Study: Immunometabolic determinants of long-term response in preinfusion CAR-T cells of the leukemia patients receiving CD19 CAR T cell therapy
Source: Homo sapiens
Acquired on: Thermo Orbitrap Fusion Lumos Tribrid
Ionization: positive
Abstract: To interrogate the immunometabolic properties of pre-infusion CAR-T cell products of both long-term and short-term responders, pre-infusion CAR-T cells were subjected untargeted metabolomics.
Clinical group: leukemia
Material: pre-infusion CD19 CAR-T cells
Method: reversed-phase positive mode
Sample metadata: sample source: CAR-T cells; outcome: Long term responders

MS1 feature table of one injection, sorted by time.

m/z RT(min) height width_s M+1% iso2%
141.0658 3.95 8.5e5 21 - -
130.0498 3.95 7.4e5 11 - -
307.0440 3.95 5.7e5 2 - -
306.0812 3.95 5.3e5 4 - -
180.0880 3.95 2.7e5 3 - -
314.1462 3.95 1.6e5 3 - -
603.2622 3.96 1.1e6 2 - -
219.7120 3.96 1.0e6 2 27 -
153.0407 3.96 9.7e5 3 12 -
588.1106 3.96 7.9e5 2 - -
119.0352 3.96 7.7e5 3 - -
113.1072 3.96 7.6e5 2 - -
102.1277 3.96 6.9e5 2 - -
186.9564 3.96 5.9e5 15 - -
123.0804 3.96 5.4e5 4 - -
110.0348 3.96 5.3e5 2 - -
153.0543 3.96 3.8e5 5 - -
138.0911 3.96 3.6e5 4 - -
438.4166 3.96 3.5e5 2 - -
353.0405 3.96 2.8e5 2 - -
990.3493 3.96 2.8e5 3 98 -
132.0035 3.96 2.7e5 84 - -
327.1413 3.96 2.5e5 2 - -
128.0454 3.96 2.4e5 2 - -
202.0888 3.96 2.1e5 17 - -
414.0109 3.96 2.0e5 3 - -
110.0086 3.96 2.0e5 4 - -
386.0154 3.96 1.9e5 2 - -
369.0132 3.96 1.8e5 3 - -
348.0704 3.96 1.7e5 4 - -
166.1567 3.97 7.0e5 2 - -
108.0807 3.97 6.5e5 2 - -
364.8733 3.97 5.6e5 2 - -
121.1575 3.97 3.6e5 3 - -
168.1599 3.97 3.1e5 2 - -
139.0865 3.97 2.4e5 8 - -
150.0142 3.97 2.1e5 46 - -
113.1072 3.99 5.9e5 2 - -
218.1387 4.00 1.5e6 3 - -
123.0997 4.00 1.5e6 2 - -
